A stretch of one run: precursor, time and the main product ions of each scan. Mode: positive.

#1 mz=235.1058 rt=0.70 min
strong (>30%): 151.038 235.104
medium (5-30%): 111.053 113.963 131.974
weak (<5%): 175.075 179.105 189.089 211.930 217.084 217.120

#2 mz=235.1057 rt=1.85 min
strong (>30%): 151.038 235.104
medium (5-30%): 111.053 113.059
weak (<5%): 123.079 192.113 217.121 217.158

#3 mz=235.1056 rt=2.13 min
strong (>30%): 151.038 235.104
medium (5-30%): 111.053
weak (<5%): 113.059 123.079 175.074 189.090 217.085

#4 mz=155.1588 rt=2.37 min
strong (>30%): 121.098 155.159
medium (5-30%): 91.054 92.060 131.974
weak (<5%): 109.064 113.963

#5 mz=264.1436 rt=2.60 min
strong (>30%): 169.086 218.153 246.149
medium (5-30%): 58.008 63.029 77.083 96.065 100.942 149.189 150.922 155.034 181.812 254.088 255.315

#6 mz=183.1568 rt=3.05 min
strong (>30%): 165.146
medium (5-30%): 123.080 183.157
weak (<5%): 105.033 137.095 165.091

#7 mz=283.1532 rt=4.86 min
strong (>30%): 283.150
medium (5-30%): 95.085 97.065 109.101 111.043 113.059 122.963 123.081 123.117 133.085 137.096 139.075 142.934 153.091 169.047 169.086 175.998 177.090 177.129 187.112 207.103 219.137 225.110 234.754 237.149 247.132 251.089 265.141

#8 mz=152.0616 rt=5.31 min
strong (>30%): 152.062
weak (<5%): 145.064 150.046

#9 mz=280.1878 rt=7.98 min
strong (>30%): 280.189
medium (5-30%): 60.043 83.897 84.945 248.127 262.187

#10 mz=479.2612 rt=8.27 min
strong (>30%): 479.254
medium (5-30%): 123.042 123.080 163.073 177.089 179.068 181.084 193.083 207.099 209.078 221.115 223.093 233.114 235.093 235.130 237.109 249.110 251.125 277.141 293.136 307.151 319.187 321.169 349.161 365.193 391.243 391.281 419.244

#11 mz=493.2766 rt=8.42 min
strong (>30%): 493.277
medium (5-30%): 123.041 179.067 181.082 193.084 207.099 209.078 223.094 233.115 235.130 237.110 249.109 251.125 263.161 265.103 265.140 277.140 279.120 293.135 293.172 307.151 321.165 321.202 323.182 335.216 363.177 433.216 433.256

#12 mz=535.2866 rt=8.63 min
strong (>30%): 123.041 177.088 193.083 207.098 209.078 219.098 233.113 235.129 237.108 247.129 249.108 251.125 265.139 267.120 277.141 281.134 291.155 293.134 305.171 307.148 321.165 333.201 335.181 349.196 363.177 365.190 473.320 475.268

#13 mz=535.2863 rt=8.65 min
strong (>30%): 123.041 177.088 191.067 193.083 209.077 221.114 223.093 233.113 235.130 237.109 249.109 251.087 251.124 263.125 265.139 277.140 279.118 291.154 293.135 293.170 307.150 307.184 309.164 323.146 335.181 349.196 421.218 475.269

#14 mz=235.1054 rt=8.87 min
strong (>30%): 151.039 235.106
medium (5-30%): 111.053
weak (<5%): 152.042

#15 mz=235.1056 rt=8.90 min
strong (>30%): 151.039 235.105
medium (5-30%): 111.053

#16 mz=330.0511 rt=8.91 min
strong (>30%): 307.035 325.045
medium (5-30%): 270.277 330.050
weak (<5%): 289.024

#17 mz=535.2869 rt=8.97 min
strong (>30%): 123.041 179.066 193.082 209.079 219.099 223.094 233.113 235.094 235.130 237.108 251.124 263.126 267.119 277.139 277.177 281.135 291.156 293.134 307.150 321.166 333.201 335.180 349.159 349.197 363.212 405.222 447.303 475.259

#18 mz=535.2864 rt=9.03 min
strong (>30%): 123.041 123.080 137.057 181.083 193.083 207.099 209.079 221.115 223.093 235.130 237.109 249.109 251.125 263.125 267.119 275.162 277.141 291.156 293.171 305.172 307.152 307.187 363.178 365.229 447.308 473.320 475.262 517.313

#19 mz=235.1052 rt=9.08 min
strong (>30%): 151.038 235.105
medium (5-30%): 111.053

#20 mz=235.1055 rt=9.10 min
strong (>30%): 151.039 235.106
medium (5-30%): 111.053

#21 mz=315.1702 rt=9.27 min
strong (>30%): 154.108 170.085 315.171
medium (5-30%): 171.089
weak (<5%): 114.961 153.102 155.112 186.165

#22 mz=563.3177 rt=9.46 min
strong (>30%): 123.041 123.081 139.074 163.074 193.083 209.078 219.098 221.115 223.094 233.115 235.131 237.109 251.126 277.142 277.178 291.157 293.173 295.152 307.151 309.169 319.187 333.204 335.183 335.220 349.198 417.299 503.328 505.313

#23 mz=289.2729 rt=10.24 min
strong (>30%): 65.920 85.938 91.931 109.102 121.031 121.102 133.101 135.859 136.947 149.097 161.132 173.131 201.126 228.264 243.137 243.175 243.210 256.305 267.714 271.129 271.169
medium (5-30%): 200.919

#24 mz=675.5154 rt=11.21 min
strong (>30%): 123.041 675.521
medium (5-30%): 109.100 179.068 181.083 193.083 195.099 209.077 221.114 223.094 235.129 249.109 251.124 277.176 279.154 333.276 361.271 389.299 403.318 447.379 457.401 487.407 503.405 517.420 519.431 601.472 615.502 617.462

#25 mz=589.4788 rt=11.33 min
strong (>30%): 417.369 475.411 489.426 531.437 589.474
medium (5-30%): 123.041 153.052 193.084 313.235 314.241 375.323 473.393 529.430
weak (<5%): 101.059 109.101 125.021 129.055 137.057 147.065 181.083 201.112 247.203 471.413 487.409 527.441 571.439

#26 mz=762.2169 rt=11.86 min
strong (>30%): 91.057 167.055 239.094 299.061 300.061 301.059 302.060 359.027 360.027 361.025
medium (5-30%): 114.072 149.044 168.055 169.050 211.092 225.041 226.041 227.039 240.094 241.092 303.055 346.970 356.067 357.065 358.064 362.023 363.021 417.031

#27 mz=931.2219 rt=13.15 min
strong (>30%): 931.221
weak (<5%): 68.016 91.922 164.048 176.915 280.960 299.938 371.302 379.439 435.339 491.172 534.195 640.087 690.107 699.263 776.473

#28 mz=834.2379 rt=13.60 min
strong (>30%): 167.055 239.094 299.061 300.062 301.059 355.069 356.070 357.067 359.027
medium (5-30%): 91.057 149.044 221.084 225.042 240.095 241.092 285.008 303.018 344.974 346.972 360.029 361.025 373.079 374.080 375.079 415.035 417.035 418.995 420.993

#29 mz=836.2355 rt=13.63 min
strong (>30%): 91.057 167.055 239.094 240.095 241.091 299.061 300.061 301.058 355.068 356.068 357.067 358.069 360.027 361.025
medium (5-30%): 149.043 168.054 169.051 225.041 227.040 287.005 302.058 303.054 305.016 346.973 359.026 359.064 362.023 375.077

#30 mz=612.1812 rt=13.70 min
strong (>30%): 91.057 239.094 299.061 301.058 355.069 356.069 357.067
medium (5-30%): 114.073 149.045 167.055 169.052 221.084 240.095 241.091 268.978 270.974 285.009 286.009 287.010 300.062 303.018 305.021 346.974 373.078 374.078 375.077 417.033 420.992

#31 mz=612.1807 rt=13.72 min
strong (>30%): 91.057 167.055 239.094 241.091 299.060 301.058 355.068 356.070 357.067
medium (5-30%): 114.073 149.044 169.052 221.083 240.095 268.978 270.975 285.009 286.010 287.011 300.061 303.020 305.018 346.975 373.079 375.077 417.035 419.994 420.991

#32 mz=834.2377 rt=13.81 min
strong (>30%): 167.055 239.094 299.061 300.061 301.058 355.068 356.069 357.067 359.027 361.025
medium (5-30%): 91.057 149.044 221.083 225.042 240.094 241.091 268.978 285.008 303.019 344.974 346.972 360.027 373.079 375.077 415.036 417.035 418.995 420.991

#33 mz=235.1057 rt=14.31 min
strong (>30%): 151.038 235.106
medium (5-30%): 111.053
weak (<5%): 211.927 226.893

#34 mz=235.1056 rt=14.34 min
strong (>30%): 151.038 235.106
medium (5-30%): 111.053
weak (<5%): 211.928

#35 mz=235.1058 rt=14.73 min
strong (>30%): 151.038 235.106
medium (5-30%): 111.053

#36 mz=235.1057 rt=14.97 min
strong (>30%): 151.039 235.106
medium (5-30%): 111.053
weak (<5%): 217.084

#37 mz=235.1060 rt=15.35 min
strong (>30%): 151.038 235.106
medium (5-30%): 111.053
weak (<5%): 57.929 59.888 80.093 100.079 136.922 161.069 161.806 189.090 193.122 195.213 214.834 227.122

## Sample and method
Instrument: LTQ Orbitrap Elite
This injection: run type: standard; material: sea spray aerosol on filter
Project: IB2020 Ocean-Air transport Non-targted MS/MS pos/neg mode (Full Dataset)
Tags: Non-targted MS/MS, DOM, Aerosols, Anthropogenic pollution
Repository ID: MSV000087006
